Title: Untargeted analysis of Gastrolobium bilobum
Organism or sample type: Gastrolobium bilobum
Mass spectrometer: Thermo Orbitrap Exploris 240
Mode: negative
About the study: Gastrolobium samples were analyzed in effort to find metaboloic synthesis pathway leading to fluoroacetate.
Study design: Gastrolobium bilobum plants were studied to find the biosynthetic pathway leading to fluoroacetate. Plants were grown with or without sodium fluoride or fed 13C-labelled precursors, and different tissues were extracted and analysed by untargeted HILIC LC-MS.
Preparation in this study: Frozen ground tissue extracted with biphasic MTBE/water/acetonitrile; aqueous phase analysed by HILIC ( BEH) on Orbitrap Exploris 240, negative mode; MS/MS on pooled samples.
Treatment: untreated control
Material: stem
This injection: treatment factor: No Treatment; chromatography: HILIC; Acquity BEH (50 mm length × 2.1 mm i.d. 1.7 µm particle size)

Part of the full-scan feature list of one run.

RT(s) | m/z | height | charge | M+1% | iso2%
15 | 224.8268 | 6.2e4 | - | - | -
15 | 146.0347 | 4.5e4 | - | - | -
15 | 171.0663 | 5.4e5 | 1 | 11 | -
15 | 93.0079 | 4.8e5 | - | - | -
15 | 497.2394 | 3.0e5 | 1 | 29 | -
15 | 273.0436 | 2.1e5 | - | - | -
15 | 224.8035 | 2.1e5 | - | - | -
15 | 330.0416 | 1.6e5 | - | - | -
15 | 345.1918 | 1.6e5 | - | - | -
15 | 226.8012 | 1.4e5 | - | - | -
15 | 465.1951 | 1.4e5 | - | - | -
15 | 141.0193 | 1.3e5 | - | - | -
15 | 291.1564 | 1.3e5 | - | - | -
15 | 290.0883 | 9.5e4 | - | - | -
15 | 299.9804 | 8.6e4 | - | - | -
15 | 258.0959 | 7.9e4 | - | - | -
15 | 205.8396 | 6.8e4 | - | - | -
15 | 127.0765 | 6.3e4 | - | - | -
15 | 301.0355 | 6.0e5 | 1 | 15 | -
15 | 255.8221 | 5.8e5 | - | - | -
15 | 257.8192 | 5.5e5 | - | - | -
15 | 199.8050 | 4.8e5 | - | - | -
15 | 329.2334 | 4.5e5 | 1 | 21 | -
15 | 127.1129 | 2.9e5 | - | - | -
15 | 241.1060 | 2.4e5 | - | - | -
15 | 273.1709 | 2.2e5 | - | - | -
15 | 468.0773 | 2.1e5 | - | - | -
15 | 259.8162 | 2.1e5 | - | - | -
15 | 201.8022 | 1.4e5 | - | - | -
15 | 297.8693 | 1.2e5 | - | - | -
15 | 504.0545 | 1.2e5 | - | - | -
15 | 272.9989 | 1.2e5 | - | - | -
15 | 271.0011 | 1.2e5 | - | - | -
15 | 357.2284 | 1.1e5 | - | - | -
15 | 299.1495 | 1.1e5 | - | - | -
15 | 410.1620 | 1.1e5 | - | - | -
15 | 297.9834 | 1.0e5 | - | - | -
15 | 261.8924 | 1.0e5 | - | - | -
15 | 222.8299 | 8.2e4 | - | - | -
15 | 207.0662 | 7.9e4 | - | - | -
15 | 193.8154 | 7.8e4 | - | - | -
15 | 328.0621 | 6.8e4 | - | - | -
15 | 253.8268 | 5.3e4 | - | - | -
15 | 293.1395 | 3.9e5 | - | - | -
15 | 406.2083 | 3.8e5 | - | - | -
15 | 283.1104 | 2.4e5 | - | - | -
15 | 457.2057 | 1.9e5 | - | - | -
15 | 314.0452 | 1.9e5 | - | - | -
15 | 271.1551 | 1.5e5 | - | - | -
15 | 213.9639 | 1.5e5 | - | - | -
15 | 321.0075 | 1.2e5 | - | - | -
15 | 345.0616 | 1.0e5 | - | - | -
15 | 226.1450 | 9.4e4 | - | - | -
15 | 353.1607 | 8.4e4 | - | - | -
15 | 431.2292 | 6.6e4 | - | - | -
15 | 364.0312 | 6.5e4 | - | - | -
15 | 207.8368 | 6.1e4 | - | - | -
15 | 68.0142 | 5.3e4 | - | - | -
15 | 214.1450 | 5.5e5 | - | - | -
15 | 329.1971 | 5.1e5 | 1 | 18 | -
15 | 256.1126 | 3.8e5 | - | - | -
15 | 189.0769 | 3.1e5 | - | - | -
15 | 281.1427 | 2.3e5 | - | - | -
15 | 426.1358 | 1.4e5 | - | - | -
15 | 199.0611 | 8.6e4 | - | - | -
15 | 271.0827 | 7.8e4 | - | - | -
15 | 383.2061 | 7.6e4 | - | - | -
15 | 363.9731 | 6.2e4 | - | - | -
15 | 289.1656 | 5.2e4 | - | - | -
16 | 315.0512 | 5.2e5 | - | - | -
16 | 361.2233 | 4.9e5 | 1 | 26 | -
16 | 313.0355 | 3.6e5 | - | - | -
16 | 279.1601 | 2.1e5 | - | - | -
16 | 315.1815 | 1.9e5 | - | - | -
16 | 371.1712 | 1.9e5 | - | - | -
16 | 275.1501 | 1.6e5 | - | - | -
16 | 315.2179 | 1.4e5 | - | - | -
16 | 239.1288 | 1.3e5 | - | - | -
16 | 285.1344 | 1.0e5 | - | - | -
16 | 207.1391 | 7.1e4 | - | - | -
16 | 332.1354 | 5.9e4 | - | - | -
16 | 225.1133 | 5.2e5 | - | - | -
16 | 179.0350 | 4.5e5 | - | - | -
16 | 287.0225 | 4.1e5 | - | - | -
16 | 397.1845 | 4.1e5 | - | - | -
16 | 429.1214 | 3.6e5 | - | - | -
16 | 257.1396 | 3.2e5 | 1 | 14 | -
16 | 272.0753 | 2.8e5 | - | - | -
16 | 245.0966 | 2.8e5 | - | - | -
16 | 277.1844 | 2.5e5 | - | - | -
16 | 351.0873 | 2.3e5 | - | - | -
16 | 233.0567 | 2.2e5 | - | - | -
16 | 301.2021 | 2.1e5 | - | - | -
16 | 163.0037 | 2.1e5 | - | - | -
16 | 291.2000 | 2.0e5 | - | - | -
16 | 276.9936 | 1.9e5 | - | - | -
16 | 241.1445 | 1.8e5 | - | - | -
16 | 223.0742 | 1.7e5 | - | - | -
16 | 270.0202 | 1.6e5 | - | - | -
16 | 177.0194 | 1.5e5 | - | - | -
16 | 328.0259 | 1.4e5 | - | - | -
16 | 304.0126 | 1.4e5 | - | - | -
16 | 125.0972 | 1.3e5 | - | - | -
16 | 259.1188 | 1.3e5 | - | - | -
16 | 305.2156 | 1.1e5 | - | - | -
16 | 283.1551 | 8.9e4 | - | - | -
16 | 299.1137 | 6.3e4 | - | - | -
16 | 169.0869 | 4.8e4 | - | - | -
16 | 245.0566 | 4.7e4 | - | - | -
16 | 388.1250 | 4.4e5 | - | - | -
16 | 243.1239 | 3.1e5 | - | - | -
16 | 235.9968 | 2.5e5 | - | - | -
16 | 213.1133 | 2.3e5 | - | - | -
16 | 227.1289 | 2.3e5 | 1 | 21 | -
16 | 221.0820 | 2.1e5 | - | - | -
16 | 165.0189 | 1.9e5 | - | - | -
16 | 143.1078 | 1.6e5 | - | - | -
16 | 287.1864 | 1.4e5 | - | - | -
16 | 200.1292 | 1.3e5 | - | - | -
16 | 213.0769 | 1.3e5 | - | - | -
16 | 273.1345 | 1.2e5 | - | - | -
16 | 327.1617 | 8.6e4 | - | - | -
16 | 427.2336 | 6.6e4 | - | - | -
16 | 271.1189 | 6.5e4 | - | - | -
16 | 231.1602 | 6.2e4 | - | - | -
16 | 200.0201 | 4.7e5 | - | - | -
16 | 438.1769 | 4.4e5 | 1 | 26 | -
16 | 211.1339 | 4.3e5 | - | - | -
16 | 314.0130 | 3.6e5 | - | - | -
16 | 291.1053 | 2.6e5 | - | - | -
16 | 199.0975 | 2.3e5 | - | - | -
16 | 251.9795 | 2.1e5 | - | - | -
16 | 261.1344 | 1.9e5 | - | - | -
16 | 335.0234 | 1.7e5 | - | - | -
16 | 283.0823 | 1.6e5 | - | - | -
16 | 229.1080 | 1.5e5 | - | - | -
16 | 259.1552 | 1.0e5 | - | - | -
16 | 117.0195 | 9.5e4 | - | - | -
16 | 273.0068 | 9.4e4 | - | - | -
16 | 229.0717 | 7.2e4 | - | - | -
16 | 241.0710 | 6.1e4 | - | - | -
16 | 369.1213 | 4.9e5 | - | - | -
16 | 338.1570 | 3.9e5 | - | - | -
16 | 269.1312 | 3.5e5 | - | - | -
16 | 196.0615 | 1.6e5 | - | - | -
16 | 321.1669 | 1.4e5 | - | - | -
16 | 381.1947 | 1.4e5 | - | - | -
16 | 320.0990 | 7.9e4 | - | - | -
16 | 145.0871 | 8.3e4 | - | - | -
16 | 183.0662 | 7.0e4 | - | - | -
16 | 362.8752 | 5.8e4 | - | - | -
16 | 79.9570 | 5.1e4 | - | - | -
16 | 146.9659 | 5.7e5 | - | - | -
16 | 236.0047 | 4.5e5 | - | - | -
16 | 279.0106 | 3.7e5 | - | - | -
16 | 219.0147 | 3.0e5 | - | - | -
16 | 241.0120 | 2.8e5 | - | - | -
16 | 369.0251 | 1.8e5 | - | - | -
16 | 261.0778 | 1.7e5 | - | - | -
16 | 189.9315 | 1.3e5 | - | - | -
16 | 157.8719 | 1.2e5 | - | - | -
16 | 122.8944 | 9.3e4 | - | - | -
16 | 387.1885 | 8.9e4 | - | - | -
16 | 66.0098 | 8.1e4 | - | - | -
16 | 373.0008 | 7.6e4 | - | - | -
16 | 314.1392 | 7.1e4 | - | - | -
17 | 136.8631 | 5.3e5 | - | - | -
17 | 212.8848 | 5.2e5 | - | - | -
17 | 245.8949 | 3.6e5 | - | - | -
17 | 340.1186 | 3.4e5 | - | - | -
17 | 239.9037 | 3.1e5 | - | - | -
17 | 195.9060 | 2.4e5 | - | - | -
17 | 278.0681 | 2.1e5 | - | - | -
17 | 141.8681 | 2.1e5 | - | - | -
17 | 339.0207 | 2.0e5 | - | - | -
17 | 155.8741 | 1.8e5 | - | - | -
17 | 199.0070 | 1.6e5 | - | - | -
17 | 188.8947 | 1.4e5 | - | - | -
17 | 159.8868 | 1.3e5 | - | - | -
17 | 213.9166 | 1.3e5 | - | - | -
17 | 138.8601 | 1.0e5 | - | - | -
17 | 199.8869 | 1.0e5 | - | - | -
17 | 287.0021 | 9.9e4 | - | - | -
17 | 170.8843 | 9.7e4 | - | - | -
17 | 161.8845 | 8.7e4 | - | - | -
17 | 366.8571 | 7.9e4 | - | - | -
17 | 256.0861 | 7.7e4 | - | - | -
17 | 178.8153 | 7.7e4 | - | - | -
17 | 435.1880 | 7.6e4 | - | - | -
17 | 161.8757 | 7.5e4 | - | - | -
17 | 210.8841 | 6.9e4 | - | - | -
17 | 356.0106 | 6.9e4 | - | - | -
17 | 144.9433 | 5.5e4 | - | - | -
17 | 98.9068 | 4.7e4 | - | - | -
17 | 224.9088 | 3.3e5 | - | - | -
17 | 240.9021 | 2.8e5 | - | - | -
17 | 168.8871 | 2.6e5 | - | - | -
17 | 143.8652 | 1.4e5 | - | - | -
17 | 292.8963 | 1.2e5 | - | - | -
17 | 226.8010 | 7.0e4 | - | - | -
17 | 559.3119 | 6.6e4 | - | - | -
17 | 192.8406 | 5.3e4 | - | - | -
17 | 326.0730 | 3.9e5 | - | - | -
17 | 82.9540 | 3.2e5 | - | - | -
17 | 377.0701 | 1.9e5 | - | - | -
17 | 265.8772 | 1.3e5 | - | - | -
17 | 336.8587 | 1.1e5 | - | - | -
17 | 386.8412 | 9.6e4 | - | - | -
17 | 163.9288 | 6.3e4 | - | - | -
17 | 226.9093 | 5.8e4 | - | - | -
17 | 340.8370 | 5.0e4 | - | - | -
17 | 277.0517 | 5.0e4 | - | - | -
17 | 185.8656 | 4.3e5 | - | - | -
17 | 213.8833 | 1.4e5 | - | - | -
17 | 159.8787 | 9.4e4 | - | - | -
17 | 210.8672 | 8.3e4 | - | - | -
17 | 115.0036 | 4.7e5 | - | - | -
17 | 84.9512 | 2.4e5 | - | - | -
17 | 167.9317 | 2.3e5 | - | - | -
17 | 339.8382 | 1.5e5 | - | - | -
17 | 102.9488 | 1.1e5 | - | - | -
17 | 145.9497 | 8.6e4 | - | - | -
17 | 158.8467 | 6.9e4 | - | - | -
17 | 194.9243 | 5.6e4 | - | - | -
17 | 238.8583 | 5.4e4 | - | - | -
17 | 204.0029 | 5.0e4 | - | - | -
17 | 341.8356 | 4.5e4 | - | - | -
17 | 169.0142 | 4.8e5 | 1 | 12 | 9
17 | 197.8898 | 2.2e5 | - | - | -
17 | 170.8709 | 9.0e4 | - | - | -
17 | 169.9288 | 8.1e4 | - | - | -
17 | 275.9061 | 7.9e4 | - | - | -
17 | 227.0606 | 5.3e4 | - | - | -
17 | 223.0322 | 4.5e4 | - | - | -
17 | 164.8361 | 3.0e5 | - | - | -
17 | 182.8967 | 6.1e4 | - | - | -
18 | 175.9812 | 1.0e5 | - | - | -
18 | 247.9600 | 6.0e4 | - | - | -
18 | 329.1242 | 4.8e4 | - | - | -
18 | 251.0205 | 4.7e4 | - | - | -
18 | 119.9470 | 6.0e4 | - | - | -
18 | 71.0138 | 1.8e5 | - | - | -
18 | 180.8997 | 1.4e5 | - | - | -
18 | 199.9813 | 1.1e5 | - | - | -
18 | 280.0311 | 7.0e4 | - | - | -
18 | 197.9631 | 1.7e5 | - | - | -
18 | 237.0769 | 7.9e4 | - | - | -
18 | 186.8641 | 4.9e4 | - | - | -
18 | 183.0370 | 5.5e4 | - | - | -
19 | 101.9337 | 1.7e5 | - | - | -
19 | 223.9086 | 5.7e4 | - | - | -
19 | 394.0561 | 4.5e4 | - | - | -
19 | 134.8947 | 1.5e5 | - | - | -
19 | 256.0409 | 5.9e4 | - | - | -
19 | 403.0650 | 6.4e4 | - | - | -
19 | 271.9637 | 6.2e4 | - | - | -
19 | 145.9236 | 2.0e5 | 1 | 15 | -
19 | 171.9469 | 9.3e4 | - | - | -
19 | 301.0893 | 7.8e4 | - | - | -
19 | 99.9258 | 7.6e4 | - | - | -
19 | 316.9425 | 7.1e4 | - | - | -
19 | 136.8917 | 5.9e4 | - | - | -
19 | 250.0932 | 6.6e4 | - | - | -
19 | 118.9242 | 6.0e4 | - | - | -
19 | 219.0510 | 3.0e5 | 1 | 15 | -
19 | 255.9898 | 2.0e5 | - | - | -
19 | 287.0227 | 8.6e4 | - | - | -
19 | 287.0382 | 7.8e4 | - | - | -
19 | 215.8769 | 7.6e4 | - | - | -
19 | 236.9528 | 6.9e4 | - | - | -
19 | 226.9785 | 6.1e4 | - | - | -
19 | 355.1584 | 6.0e4 | - | - | -
19 | 461.0913 | 7.6e4 | - | - | -
19 | 177.9031 | 6.8e4 | - | - | -
20 | 325.0485 | 2.8e5 | 1 | 19 | 28
20 | 236.0412 | 2.7e5 | - | - | -
20 | 209.0222 | 2.7e5 | 1 | 13 | 37
20 | 233.9295 | 2.4e5 | - | - | -
20 | 116.9285 | 2.3e5 | - | - | -
20 | 213.8795 | 1.5e5 | - | - | -
20 | 254.0517 | 1.3e5 | - | - | -
20 | 237.0616 | 9.8e4 | - | - | -
20 | 238.9996 | 9.1e4 | - | - | -
20 | 350.0519 | 9.0e4 | - | - | -
20 | 335.8911 | 9.0e4 | - | - | -
20 | 142.9290 | 8.9e4 | - | - | -
20 | 249.9422 | 8.4e4 | - | - | -
20 | 285.9086 | 6.7e4 | - | - | -
20 | 315.8335 | 5.6e4 | - | - | -
20 | 101.9414 | 5.1e4 | - | - | -
20 | 273.0070 | 4.9e4 | - | - | -
20 | 229.0298 | 4.7e4 | - | - | -
20 | 229.9372 | 4.4e5 | - | - | -
20 | 194.9058 | 2.2e5 | - | - | -
20 | 227.0328 | 1.6e5 | - | - | -
20 | 357.0593 | 1.3e5 | - | - | -
20 | 273.8912 | 1.2e5 | - | - | -
20 | 191.0561 | 1.1e5 | - | - | -
20 | 188.9418 | 1.1e5 | - | - | -
20 | 115.9207 | 9.7e4 | - | - | -
20 | 165.0226 | 9.2e4 | - | - | -
20 | 98.9392 | 8.8e4 | - | - | -
20 | 343.2127 | 8.6e4 | - | - | -
20 | 185.0819 | 8.1e4 | - | - | -
20 | 117.0194 | 6.4e4 | - | - | -
20 | 185.9474 | 6.2e4 | - | - | -
20 | 315.0511 | 6.0e4 | - | - | -
20 | 267.9529 | 5.4e4 | - | - | -
20 | 373.0333 | 5.2e4 | - | - | -
20 | 208.9858 | 5.2e4 | - | - | -
20 | 255.9268 | 5.2e4 | - | - | -
20 | 84.9512 | 5.0e4 | - | - | -
20 | 135.9710 | 4.9e4 | - | - | -
20 | 62.9854 | 4.8e4 | - | - | -
20 | 180.0337 | 4.8e4 | - | - | -
20 | 163.0401 | 4.7e4 | - | - | -
20 | 229.1082 | 4.5e4 | - | - | -
20 | 157.9314 | 4.5e4 | - | - | -
20 | 201.1132 | 4.5e4 | - | - | -
20 | 352.0675 | 5.8e5 | 1 | 18 | -
20 | 173.9262 | 4.2e5 | - | - | -
20 | 325.1843 | 2.7e5 | 1 | 17 | -
20 | 311.1687 | 2.5e5 | 1 | 24 | -
20 | 82.9541 | 1.8e5 | - | - | -
20 | 299.0902 | 1.5e5 | - | - | -
20 | 265.1479 | 9.5e4 | - | - | -
20 | 57.9757 | 8.8e4 | - | - | -
20 | 200.0312 | 7.5e4 | - | - | -
20 | 201.0768 | 7.4e4 | - | - | -
20 | 455.1381 | 7.3e4 | - | - | -
20 | 383.1898 | 5.9e4 | - | - | -
20 | 274.8902 | 5.1e4 | - | - | -
20 | 435.0020 | 4.6e4 | - | - | -
20 | 335.0774 | 5.1e5 | 1 | 16 | -
20 | 309.1192 | 2.2e5 | 1 | 16 | -
20 | 129.9364 | 1.8e5 | - | - | -
20 | 297.1530 | 1.3e5 | 1 | 22 | -
20 | 293.1760 | 1.0e5 | - | - | -
20 | 129.9758 | 1.0e5 | - | - | -
20 | 215.0926 | 7.6e4 | - | - | -
20 | 326.9035 | 7.4e4 | - | - | -
20 | 339.2000 | 7.2e4 | - | - | -
20 | 349.8672 | 7.1e4 | - | - | -
20 | 88.0040 | 7.0e4 | - | - | -
20 | 388.9970 | 6.9e4 | - | - | -
20 | 63.9926 | 5.7e4 | - | - | -
20 | 199.9783 | 5.3e4 | - | - | -
20 | 342.8773 | 5.1e4 | - | - | -
20 | 203.9367 | 4.7e4 | - | - | -
20 | 326.1093 | 3.3e5 | - | - | -
20 | 164.0353 | 1.8e5 | - | - | -
20 | 136.9098 | 4.9e4 | - | - | -
20 | 180.9730 | 4.5e4 | - | - | -
20 | 258.9158 | 1.7e5 | - | - | -
20 | 377.1066 | 5.7e4 | - | - | -
20 | 248.8871 | 4.7e4 | - | - | -
20 | 157.8719 | 6.3e4 | - | - | -
20 | 148.9702 | 4.5e4 | - | - | -
21 | 117.0557 | 1.1e5 | - | - | -
21 | 405.1686 | 5.9e4 | - | - | -
21 | 258.9915 | 5.7e4 | - | - | -
21 | 327.1127 | 4.9e4 | - | - | -
21 | 137.0357 | 2.8e5 | - | - | -
21 | 155.8742 | 1.2e5 | - | - | -
21 | 469.1100 | 4.9e4 | - | - | -
21 | 181.0142 | 8.4e4 | - | - | -
21 | 241.9889 | 6.5e4 | - | - | -
21 | 97.0659 | 1.1e5 | - | - | -
21 | 145.0506 | 3.9e5 | - | - | -
21 | 432.1875 | 3.1e5 | 1 | 25 | -
21 | 362.0730 | 1.5e5 | - | - | -
21 | 299.9192 | 1.2e5 | - | - | -
21 | 196.9105 | 1.0e5 | - | - | -
21 | 452.1200 | 5.2e4 | - | - | -
21 | 319.0281 | 4.9e4 | - | - | -
21 | 228.9941 | 4.8e5 | - | - | -
21 | 415.1975 | 2.0e5 | 1 | 24 | -
21 | 213.9939 | 8.5e4 | - | - | -
21 | 101.0244 | 6.7e4 | - | - | -
21 | 447.0933 | 5.8e4 | - | - | -
22 | 131.0714 | 1.5e5 | - | - | -
22 | 187.0612 | 5.4e4 | - | - | -
22 | 137.0244 | 4.8e4 | - | - | -
22 | 483.1846 | 5.8e4 | - | - | -
22 | 115.0037 | 5.3e5 | - | - | -
22 | 71.0138 | 2.5e5 | - | - | -
22 | 448.1826 | 1.3e5 | - | - | -
22 | 143.0350 | 6.1e4 | - | - | -
22 | 434.2034 | 3.7e5 | 1 | 24 | -
22 | 431.1924 | 8.9e4 | - | - | -
22 | 407.1842 | 7.3e4 | - | - | -
22 | 485.2009 | 6.5e4 | - | - | -
22 | 247.9600 | 6.4e4 | - | - | -
22 | 417.2133 | 2.5e5 | 1 | 24 | -
22 | 82.9541 | 1.3e5 | - | - | -
22 | 230.0283 | 7.5e4 | - | - | -
22 | 101.0608 | 7.5e4 | - | - | -
23 | 197.9632 | 2.0e5 | - | - | -
23 | 193.0353 | 1.3e5 | - | - | -
23 | 261.0227 | 1.2e5 | - | - | -
